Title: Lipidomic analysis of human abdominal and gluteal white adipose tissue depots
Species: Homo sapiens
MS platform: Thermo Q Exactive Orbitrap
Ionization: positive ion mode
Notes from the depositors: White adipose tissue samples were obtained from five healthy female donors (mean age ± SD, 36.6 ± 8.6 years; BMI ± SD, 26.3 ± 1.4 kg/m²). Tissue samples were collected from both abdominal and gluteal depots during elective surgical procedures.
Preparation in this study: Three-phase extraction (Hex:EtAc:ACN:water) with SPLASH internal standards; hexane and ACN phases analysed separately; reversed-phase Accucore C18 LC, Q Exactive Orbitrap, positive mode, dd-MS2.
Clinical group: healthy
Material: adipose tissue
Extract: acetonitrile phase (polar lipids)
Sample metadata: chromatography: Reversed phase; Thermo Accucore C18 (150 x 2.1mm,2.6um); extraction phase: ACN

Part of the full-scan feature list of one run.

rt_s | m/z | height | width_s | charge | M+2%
1976 | 748.7981 | 3.1e4 | 14 | - | -
1976 | 300.8447 | 3.0e4 | 25 | - | -
1976 | 251.1271 | 2.5e4 | 14 | - | -
1976 | 504.3918 | 2.5e4 | 120 | - | -
1979 | 284.8707 | 2.6e5 | 27 | - | -
1979 | 430.8548 | 1.9e5 | 30 | - | -
1979 | 498.8424 | 1.4e5 | 22 | - | -
1979 | 404.8205 | 1.1e5 | 25 | - | -
1979 | 352.8460 | 1.1e5 | 25 | - | -
1979 | 382.8383 | 9.5e4 | 30 | - | -
1979 | 504.7992 | 8.9e4 | 22 | - | -
1979 | 420.8347 | 7.2e4 | 19 | - | -
1979 | 630.2342 | 4.9e4 | 36 | 3 | -
1979 | 680.8107 | 4.9e4 | 14 | - | -
1979 | 612.8233 | 4.9e4 | 25 | - | -
1979 | 640.7740 | 4.8e4 | 19 | - | -
1979 | 593.3790 | 4.5e4 | 41 | - | -
1979 | 593.5454 | 4.2e4 | 30 | - | -
1979 | 606.8667 | 3.9e4 | 22 | - | -
1979 | 717.6531 | 3.8e4 | 30 | - | -
1979 | 630.4021 | 3.5e4 | 35 | - | -
1979 | 717.4534 | 3.4e4 | 38 | - | -
1979 | 735.0640 | 3.4e4 | 38 | - | -
1979 | 578.8704 | 3.4e4 | 19 | - | -
1979 | 760.5872 | 3.4e4 | 60 | - | -
1979 | 524.7731 | 3.3e4 | 11 | - | -
1979 | 758.5720 | 3.3e4 | 60 | - | -
1979 | 674.8543 | 3.1e4 | 14 | - | -
1979 | 579.0374 | 3.1e4 | 41 | - | -
1979 | 494.7781 | 3.1e4 | 11 | - | -
1979 | 726.4591 | 3.0e4 | 38 | - | -
1979 | 460.8703 | 2.9e4 | 19 | - | -
1979 | 514.8166 | 2.7e4 | 14 | - | -
1979 | 348.8865 | 2.7e4 | 16 | - | -
1979 | 735.2639 | 2.6e4 | 19 | - | -
1979 | 502.7902 | 2.6e4 | 14 | - | -
1979 | 699.8420 | 2.5e4 | 30 | - | -
1979 | 286.8667 | 2.1e4 | 14 | - | -
1982 | 262.8887 | 1.9e5 | 35 | - | -
1982 | 278.9017 | 1.6e5 | 33 | - | -
1982 | 436.8112 | 1.2e5 | 27 | - | -
1982 | 470.8921 | 8.7e4 | 38 | - | -
1982 | 572.7866 | 6.0e4 | 19 | - | -
1982 | 330.8637 | 5.8e4 | 33 | - | -
1982 | 538.8792 | 5.6e4 | 25 | - | -
1982 | 623.0636 | 4.5e4 | 41 | - | -
1982 | 510.7556 | 4.3e4 | 19 | - | -
1982 | 622.8967 | 4.2e4 | 19 | - | -
1982 | 578.7430 | 3.4e4 | 19 | - | -
1982 | 386.9262 | 3.1e4 | 19 | - | -
1982 | 404.8079 | 3.0e4 | 19 | - | -
1982 | 446.8287 | 2.8e4 | 25 | - | -
1982 | 440.8726 | 2.5e4 | 38 | - | -
1982 | 686.7675 | 2.4e4 | 14 | - | -
1982 | 318.9385 | 2.4e4 | 27 | - | -
1984 | 476.8488 | 8.9e4 | 35 | - | -
1984 | 544.8362 | 6.3e4 | 27 | - | -
1984 | 482.8051 | 5.0e4 | 30 | - | -
1984 | 270.9718 | 4.7e4 | 44 | - | -
1984 | 608.2211 | 4.0e4 | 55 | 3 | -
1984 | 690.8342 | 3.2e4 | 35 | - | -
1984 | 618.7789 | 3.2e4 | 38 | - | -
1984 | 696.7890 | 3.1e4 | 16 | - | -
1984 | 700.0432 | 3.1e4 | 38 | - | -
1984 | 540.7349 | 3.1e4 | 35 | - | -
1984 | 562.7168 | 2.9e4 | 25 | - | -
1984 | 702.7447 | 2.5e4 | 19 | - | -
1984 | 584.6988 | 2.2e4 | 16 | - | -
1984 | 700.2440 | 2.2e4 | 27 | - | -
1984 | 442.7659 | 2.1e4 | 27 | - | -
1984 | 488.7734 | 2.1e4 | 27 | - | -
1984 | 764.7757 | 2.0e4 | 11 | - | -
1987 | 414.8174 | 4.3e4 | 33 | - | -
1987 | 637.7386 | 3.7e4 | 55 | - | -
1987 | 634.7578 | 3.5e4 | 41 | - | -
1987 | 667.0901 | 3.3e4 | 38 | - | -
1987 | 341.8623 | 3.1e4 | 98 | - | -
1987 | 384.7972 | 3.0e4 | 52 | - | -
1987 | 322.9342 | 2.4e4 | 25 | - | -
1987 | 300.8355 | 2.0e4 | 33 | - | -
1987 | 742.7814 | 2.0e4 | 25 | - | -
1990 | 402.9037 | 1.1e5 | 77 | 1 | -
1990 | 408.8610 | 7.2e4 | 41 | - | -
1990 | 420.7847 | 6.9e4 | 57 | - | -
1990 | 659.7522 | 2.9e4 | 49 | - | -
1990 | 744.0700 | 2.7e4 | 27 | - | -
1990 | 612.7606 | 2.6e4 | 63 | - | -
1990 | 659.9198 | 2.5e4 | 19 | - | -
1990 | 522.8399 | 2.5e4 | 41 | - | -
1990 | 496.7712 | 2.2e4 | 19 | - | -
1990 | 572.7265 | 2.2e4 | 27 | - | -
1990 | 590.8283 | 2.2e4 | 19 | - | -
1990 | 680.7491 | 2.0e4 | 22 | - | -
1990 | 516.8844 | 1.9e4 | 11 | - | -
1992 | 600.8502 | 3.1e4 | 63 | - | -
1995 | 326.9861 | 6.0e4 | 63 | - | -
1995 | 398.8028 | 5.1e4 | 60 | - | -
1995 | 376.8213 | 2.9e4 | 44 | - | -
1995 | 358.8830 | 2.9e4 | 55 | - | -
1995 | 644.9094 | 2.7e4 | 41 | - | -
